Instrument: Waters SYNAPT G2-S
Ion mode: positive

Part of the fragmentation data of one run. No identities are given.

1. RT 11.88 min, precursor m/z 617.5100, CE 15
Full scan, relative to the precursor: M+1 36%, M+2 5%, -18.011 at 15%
617.5144 = 999, 617.5021 = 400, 139.1123 = 314, 499.3663 = 314, 131.0847 = 216, 503.3660 = 173, 463.3008 = 160, 335.2587 = 142, 500.5910 = 142, 559.3966 = 142, 161.1304 = 141, 326.1037 = 117, 499.2049 = 111, 582.3543 = 111, 339.2819 = 105, 447.3213 = 105, 340.2845 = 99, 417.1807 = 99

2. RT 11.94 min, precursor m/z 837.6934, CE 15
837.6859 = 999, 837.7000 = 781, 565.4808 = 365, 790.4319 = 333, 540.7376 = 320, 597.4772 = 293, 771.6184 = 293, 360.2877 = 254, 780.8893 = 248, 121.1013 = 235, 563.2024 = 228, 551.5066 = 215, 770.3287 = 215, 535.4719 = 209, 548.3915 = 209, 763.8651 = 202, 164.0599 = 176, 193.1205 = 170

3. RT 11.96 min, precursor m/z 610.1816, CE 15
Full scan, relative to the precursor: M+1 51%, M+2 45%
355.0694 = 999, 266.9992 = 646, 221.0853 = 366, 281.0507 = 345, 356.0663 = 268, 357.0670 = 215, 400.9835 = 202, 356.0766 = 165, 610.1846 = 154, 282.0532 = 153, 147.0662 = 151, 267.9993 = 146, 401.9838 = 131, 283.0468 = 130, 207.0301 = 85, 415.0373 = 78, 326.9677 = 71, 299.0662 = 69

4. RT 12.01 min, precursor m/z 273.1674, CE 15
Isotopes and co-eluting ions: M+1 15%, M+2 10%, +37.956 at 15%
146.0629 = 999, 273.1658 = 908, 163.0880 = 840, 237.1264 = 818, 199.1216 = 795, 217.0685 = 772, 176.1433 = 704, 163.1090 = 659, 230.1588 = 636, 106.0661 = 522, 157.0647 = 522, 152.1082 = 446, 204.1737 = 431, 108.8909 = 409, 175.0872 = 386, 109.0780 = 340, 119.0748 = 340, 174.0673 = 340

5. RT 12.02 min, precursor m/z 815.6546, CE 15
528.3835 = 999, 193.0946 = 916, 815.6520 = 800, 538.4888 = 729, 604.7408 = 729, 769.7408 = 729, 738.7565 = 708, 520.3487 = 687, 416.1353 = 666, 774.6482 = 604, 746.1433 = 583, 677.6342 = 541, 488.0180 = 479, 709.5076 = 437, 775.6628 = 417, 357.0669 = 396, 536.4988 = 396, 634.6328 = 396

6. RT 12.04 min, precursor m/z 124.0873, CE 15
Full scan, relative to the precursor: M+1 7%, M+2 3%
124.0885 = 999, 115.9790 = 216, 115.8445 = 200, 119.9956 = 160

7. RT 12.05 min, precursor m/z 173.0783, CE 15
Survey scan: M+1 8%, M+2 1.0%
142.0780 = 999, 103.0569 = 977, 118.0668 = 872, 115.0503 = 663, 132.0804 = 576, 134.0729 = 576, 132.0686 = 419, 159.1027 = 384, 145.0807 = 343, 121.0731 = 314, 142.0816 = 297, 118.0534 = 262, 133.0878 = 262, 158.0992 = 262

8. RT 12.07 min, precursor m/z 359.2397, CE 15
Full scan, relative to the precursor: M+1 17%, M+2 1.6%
359.2379 = 999, 319.8338 = 120, 214.0972 = 117, 342.0220 = 111, 317.1622 = 89, 315.1989 = 86, 131.0885 = 83, 169.0757 = 72, 238.1328 = 61, 344.1599 = 61, 326.9647 = 59, 300.1798 = 53, 318.1360 = 53, 201.1122 = 45, 105.0358 = 42, 276.0862 = 42, 328.9804 = 42, 341.0139 = 42

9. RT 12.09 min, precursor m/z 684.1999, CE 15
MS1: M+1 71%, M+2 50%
341.0187 = 999, 429.0894 = 365, 221.0847 = 329, 266.9986 = 329, 207.0318 = 280, 342.0173 = 273, 355.0720 = 233, 343.0154 = 192, 147.0674 = 175, 281.0518 = 167, 356.0740 = 118, 430.0884 = 109, 684.2010 = 106, 324.9834 = 92, 431.0868 = 76, 359.0295 = 61, 325.9870 = 59, 149.0455 = 49

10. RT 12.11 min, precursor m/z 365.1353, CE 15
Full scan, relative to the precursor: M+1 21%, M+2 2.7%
203.1766 = 999, 299.0418 = 451, 131.0879 = 306, 109.1009 = 290, 365.1312 = 249, 181.0633 = 226, 313.1213 = 226, 326.9613 = 226

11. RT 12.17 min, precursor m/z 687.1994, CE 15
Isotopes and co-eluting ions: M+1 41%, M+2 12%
343.0166 = 999, 341.0175 = 769, 431.0843 = 580, 266.9990 = 458, 221.0848 = 387, 207.0321 = 348, 357.0657 = 327, 432.0853 = 279, 355.0686 = 275, 222.0879 = 265, 429.0851 = 249, 283.0481 = 246, 342.0185 = 242, 147.0659 = 240, 687.2020 = 237, 342.0126 = 215, 223.0801 = 211, 281.0516 = 209

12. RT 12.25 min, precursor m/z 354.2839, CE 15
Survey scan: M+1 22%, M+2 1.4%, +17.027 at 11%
231.1099 = 999, 272.1601 = 646, 104.0798 = 573, 135.0934 = 548, 341.0183 = 524, 324.9847 = 491, 272.8246 = 439, 252.9488 = 426, 285.0075 = 353, 230.1428 = 341, 325.9843 = 292, 250.0495 = 280, 239.1271 = 268, 149.0918 = 256, 324.9746 = 255, 339.0391 = 244, 103.0776 = 202, 197.0786 = 195

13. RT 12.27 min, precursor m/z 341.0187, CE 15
298.3078 = 999, 122.0731 = 856, 227.0850 = 828, 159.0897 = 771, 300.1917 = 628, 105.0685 = 615, 285.1331 = 571, 325.9927 = 571, 242.2099 = 483, 117.8450 = 428, 302.8992 = 428, 211.1986 = 400

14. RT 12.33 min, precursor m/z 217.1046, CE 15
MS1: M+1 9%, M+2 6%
192.1258 = 999, 186.0600 = 687, 150.0693 = 515, 110.0432 = 437, 176.1219 = 421, 148.0839 = 405, 142.0674 = 390, 100.0648 = 359, 134.0832 = 328, 201.1650 = 312, 120.0819 = 308, 136.0775 = 297, 198.0479 = 281, 171.0770 = 265, 152.1203 = 250, 196.1051 = 250, 133.0883 = 234, 156.8875 = 234

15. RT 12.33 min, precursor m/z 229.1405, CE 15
229.1372 = 999, 210.0751 = 514, 190.0946 = 402, 108.0635 = 380, 211.0783 = 380, 148.0911 = 359, 160.1127 = 357, 149.0693 = 313, 172.0864 = 290, 174.1043 = 290, 175.1238 = 290, 198.1301 = 290, 190.9992 = 289, 155.0638 = 279, 198.0925 = 279, 158.0575 = 268, 176.1056 = 257, 213.1514 = 257

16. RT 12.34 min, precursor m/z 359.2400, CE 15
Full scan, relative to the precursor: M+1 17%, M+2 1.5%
359.2433 = 999, 359.2355 = 517, 326.9668 = 389, 115.0958 = 137, 324.9820 = 133, 308.1273 = 111, 231.0790 = 107, 336.2215 = 107, 204.0675 = 100, 313.2013 = 92, 315.2073 = 92, 321.1289 = 92, 234.7680 = 85, 328.6924 = 78, 341.2405 = 78, 146.0610 = 74, 184.8902 = 73, 300.1918 = 67

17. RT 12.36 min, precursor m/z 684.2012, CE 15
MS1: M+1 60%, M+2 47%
341.0172 = 999, 429.0877 = 637, 355.0693 = 443, 221.0846 = 431, 342.0191 = 422, 266.9998 = 321, 207.0325 = 312, 400.9835 = 219, 281.0513 = 217, 430.0904 = 214, 343.0159 = 200, 147.0656 = 152, 684.2034 = 113, 356.0687 = 96, 431.0879 = 90, 324.9882 = 85, 149.0456 = 75, 267.9968 = 75

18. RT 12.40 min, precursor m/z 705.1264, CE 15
689.8295 = 999, 268.9910 = 922, 147.0617 = 896, 570.4882 = 717, 233.2233 = 666, 509.3505 = 640, 282.0522 = 589, 500.0752 = 487, 448.3097 = 461, 531.8124 = 461, 435.2685 = 435, 575.4372 = 435, 580.9499 = 435, 109.1024 = 384, 119.9195 = 384, 370.3522 = 384, 505.3521 = 384, 656.0981 = 384

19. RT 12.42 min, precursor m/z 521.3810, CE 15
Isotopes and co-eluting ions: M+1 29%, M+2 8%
521.3759 = 999, 336.7017 = 329, 494.7422 = 310, 139.0883 = 283, 170.1788 = 276, 403.8595 = 276, 377.2633 = 267, 207.0316 = 256, 474.4686 = 256, 314.8613 = 250, 429.4429 = 250, 480.2751 = 243, 280.8485 = 237, 480.9717 = 223, 123.1207 = 217, 376.6650 = 217, 479.2823 = 210, 186.1751 = 204

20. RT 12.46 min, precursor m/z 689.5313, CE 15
689.5344 = 999, 369.3123 = 202, 195.1017 = 197, 432.0879 = 192, 360.0701 = 187, 492.2254 = 177, 149.1550 = 131, 300.9776 = 131, 673.4969 = 126, 515.8868 = 121, 664.0044 = 111, 181.0796 = 105, 685.0568 = 96, 416.0523 = 86, 357.0729 = 81, 433.2941 = 81, 322.2447 = 76, 536.8909 = 76

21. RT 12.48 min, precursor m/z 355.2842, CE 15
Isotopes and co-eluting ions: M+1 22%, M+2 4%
141.9588 = 999, 206.1019 = 450, 355.2817 = 394, 301.1223 = 281, 315.2229 = 281, 161.0414 = 267, 250.9619 = 267, 268.0799 = 267, 272.1483 = 253, 196.9763 = 239, 226.0324 = 239, 266.9987 = 239, 311.2197 = 225, 220.1008 = 211, 282.8556 = 211, 120.0807 = 197

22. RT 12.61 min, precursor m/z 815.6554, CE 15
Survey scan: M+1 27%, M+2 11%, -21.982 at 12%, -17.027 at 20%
815.6516 = 999, 547.1251 = 423, 773.6786 = 299, 560.4735 = 242, 233.0367 = 220, 557.4432 = 197, 357.1503 = 192, 355.0717 = 169, 269.9947 = 163, 518.0900 = 146, 629.1680 = 135, 519.4070 = 130, 612.4453 = 130, 711.8726 = 130, 721.5153 = 124, 642.7813 = 118, 281.0514 = 113, 431.1573 = 113

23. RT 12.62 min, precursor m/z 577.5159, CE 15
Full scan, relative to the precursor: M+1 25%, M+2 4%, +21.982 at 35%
577.5164 = 999, 149.0447 = 354, 575.9932 = 234, 457.7489 = 149, 431.4422 = 142, 453.4189 = 142, 175.0992 = 128, 221.0831 = 128, 355.0633 = 128, 425.7753 = 128, 216.9207 = 120, 215.7988 = 120, 147.0666 = 106, 363.7232 = 106, 426.1421 = 106, 460.9745 = 106, 333.0677 = 99

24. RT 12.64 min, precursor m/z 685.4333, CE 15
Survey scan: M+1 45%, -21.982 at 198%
685.4343 = 999, 341.0196 = 82, 355.0677 = 78, 343.0114 = 62, 207.0333 = 59, 281.0533 = 56, 430.0879 = 46, 356.0676 = 42, 459.3346 = 40, 342.0167 = 38, 597.0580 = 37, 147.0647 = 35, 371.0586 = 35, 221.0851 = 34, 223.0795 = 34, 429.0952 = 28, 594.5789 = 28, 459.4796 = 28

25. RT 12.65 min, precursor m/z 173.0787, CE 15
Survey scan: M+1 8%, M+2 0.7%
117.0549 = 999, 158.0905 = 970, 115.0525 = 940, 159.0924 = 940, 119.0686 = 881, 135.0569 = 881, 154.9135 = 881, 132.0562 = 823, 160.1112 = 819, 144.0866 = 779, 159.0593 = 676, 144.0765 = 632, 149.0857 = 558, 115.9250 = 553, 117.0279 = 441, 122.0860 = 441, 161.0927 = 441, 135.0783 = 411

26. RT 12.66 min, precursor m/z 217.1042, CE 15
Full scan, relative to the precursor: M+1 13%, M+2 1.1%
217.1048 = 999, 144.0846 = 672, 203.0853 = 603, 137.0702 = 482, 176.0669 = 482, 141.0670 = 465, 118.0655 = 448, 119.0637 = 448, 124.0903 = 448, 157.0644 = 411, 143.0764 = 342, 202.1302 = 342, 172.1089 = 327, 135.0605 = 310, 159.0910 = 310, 131.0885 = 306, 108.0811 = 293, 136.0220 = 293

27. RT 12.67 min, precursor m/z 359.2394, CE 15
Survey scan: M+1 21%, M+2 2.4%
359.2406 = 999, 341.0143 = 105, 183.0790 = 104, 238.0846 = 86, 277.1064 = 67, 130.0665 = 56, 214.8657 = 53, 325.9873 = 53, 350.7953 = 53, 236.1580 = 51, 279.0944 = 49, 146.0949 = 44, 222.0719 = 44, 342.1343 = 44, 139.0544 = 42, 157.0699 = 42, 345.1552 = 42, 310.1795 = 42

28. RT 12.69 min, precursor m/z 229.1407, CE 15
148.0903 = 999, 190.1179 = 888, 157.0620 = 599, 174.1303 = 599, 229.1429 = 458, 143.0695 = 389, 229.1368 = 379, 202.0248 = 377, 149.0810 = 370, 187.1097 = 355, 172.8643 = 333, 189.1138 = 327, 117.0715 = 322, 176.0913 = 322, 133.1509 = 322, 104.0250 = 320, 199.1335 = 300, 204.2206 = 278

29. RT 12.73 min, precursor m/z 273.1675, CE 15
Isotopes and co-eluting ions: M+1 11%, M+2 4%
273.1668 = 999, 189.0064 = 251, 171.0788 = 211, 188.1151 = 202, 150.0675 = 179, 152.0651 = 143, 129.0694 = 130, 214.1195 = 116, 190.1371 = 107, 135.0591 = 99, 135.0923 = 98, 170.0943 = 94, 204.1736 = 94, 207.8527 = 94, 147.0793 = 90, 121.0761 = 85, 252.0807 = 85, 173.1165 = 81

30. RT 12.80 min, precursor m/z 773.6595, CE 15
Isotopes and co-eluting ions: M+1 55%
773.6586 = 999, 581.9143 = 67, 523.4629 = 51, 703.9329 = 44, 495.4426 = 40, 485.1984 = 35, 545.4670 = 30, 507.0537 = 29, 165.0513 = 28, 697.4157 = 24, 573.4921 = 23, 470.9437 = 21, 757.7181 = 21, 603.8810 = 21, 562.6766 = 20, 468.5235 = 19, 517.4194 = 19, 621.5381 = 19
